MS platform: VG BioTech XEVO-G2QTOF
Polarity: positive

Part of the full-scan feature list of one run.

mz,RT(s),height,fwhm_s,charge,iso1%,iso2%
583.230,327,4.9e2,10,-,-,-
125.095,327,2.5e2,8,-,-,-
583.216,328,6.7e2,10,1,29,-
584.227,328,3.8e2,4,1,18,-
504.260,328,7.4e1,8,-,-,-
485.262,329,3.1e2,8,-,-,-
170.087,330,1.2e2,7,-,-,-
486.248,330,8.7e1,7,-,-,-
468.234,331,7.6e1,6,-,-,-
281.156,331,6.3e1,7,-,-,-
123.081,335,3.1e2,6,-,-,-
171.113,343,8.6e1,6,-,-,-
151.075,343,3.2e2,2,-,-,-
143.069,343,1.8e2,4,-,-,-
155.083,343,1.3e2,7,-,-,-
441.300,344,2.0e3,3,1,28,-
169.086,344,9.2e2,3,-,-,-
423.291,344,4.6e2,3,-,-,-
95.047,344,9.4e1,3,-,-,-
145.101,345,9.3e1,6,-,-,-
161.131,345,7.8e1,5,-,-,-
567.225,349,1.8e3,7,1,28,-
125.095,349,2.0e2,8,-,-,-
169.085,350,1.9e3,7,-,-,-
379.117,351,4.6e1,7,-,-,-
123.080,352,3.3e2,9,-,-,-
170.086,352,1.9e2,7,-,-,-
531.214,352,1.1e2,6,-,-,-
531.205,352,1.6e2,6,-,-,-
469.252,352,1.2e2,5,-,-,-
170.096,352,6.4e1,7,-,-,-
570.218,352,2.0e1,5,-,-,-
263.140,353,1.2e2,4,-,-,-
513.191,353,5.4e1,7,-,-,-
125.057,356,4.2e1,8,-,-,-
123.077,374,9.1e1,5,-,-,-
157.102,390,3.9e1,3,-,-,-
197.094,407,6.4e1,2,-,-,-
469.258,414,2.3e3,4,1,27,-
169.085,414,1.0e3,4,-,-,-
265.159,414,7.0e2,6,-,-,-
209.099,414,2.0e1,5,-,-,-
415.220,415,1.9e2,4,-,-,-
452.256,415,1.7e2,3,-,-,-
157.101,427,1.3e2,3,-,-,-
433.229,434,1.7e2,2,-,-,-
435.254,443,1.6e2,3,-,-,-
608.261,648,1.8e2,1,-,-,-
547.220,648,8.6e1,1,-,-,-
606.233,649,9.8e1,2,-,-,-
608.286,649,7.6e1,1,-,-,-
608.272,649,9.6e1,1,-,-,-
608.255,649,2.0e2,1,-,-,-
606.260,650,1.1e2,2,-,-,-
109.103,653,3.4e1,5,-,-,-
123.115,655,3.1e1,3,-,-,-
621.271,666,3.7e3,4,1,38,-
623.289,666,1.4e2,4,-,-,-
561.249,666,5.9e2,2,-,-,-
459.228,670,1.2e2,5,-,-,-
593.276,671,1.3e4,3,1,41,9
533.258,671,1.5e3,4,-,-,-
506.223,671,8.9e1,2,-,-,-
565.259,671,4.3e1,2,-,-,-
461.235,671,3.4e2,3,1,32,-
534.287,671,1.4e2,3,-,-,-
461.217,671,1.0e2,3,-,-,-
447.217,671,9.5e1,3,-,-,-
535.267,671,8.6e1,2,-,-,-
462.224,671,5.7e1,6,-,-,-
533.252,672,1.5e3,3,1,43,-
433.230,672,9.3e1,3,-,-,-
459.204,672,6.6e1,2,-,-,-
592.272,673,3.4e2,1,-,-,-
492.254,673,4.3e1,2,-,-,-
142.122,679,4.3e2,5,-,-,-
607.292,685,6.5e3,3,-,-,-
609.291,685,5.6e2,4,-,-,-
548.278,685,2.5e2,3,-,-,-
461.235,685,1.6e2,3,-,-,-
606.292,685,1.1e2,3,-,-,-
606.281,687,1.2e2,3,-,-,-
142.122,695,3.6e2,23,-,-,-
143.127,695,8.8e1,9,-,-,-
101.069,695,4.8e1,12,-,-,-
111.082,707,1.0e2,4,-,-,-
111.080,722,5.0e1,7,-,-,-
103.956,723,3.7e1,4,-,-,-
142.121,726,2.4e2,9,-,-,-
142.118,736,1.9e2,4,-,-,-
101.068,740,6.4e1,5,-,-,-
101.071,743,3.7e1,6,-,-,-
142.118,746,2.3e2,6,-,-,-
143.126,752,4.3e1,5,-,-,-
101.071,756,4.1e1,5,-,-,-
142.125,759,2.5e2,3,-,-,-
96.963,790,5.5e1,6,-,-,-
97.969,795,9.4e1,7,-,-,-
97.969,841,4.0e1,5,-,-,-
97.969,879,4.5e1,7,-,-,-
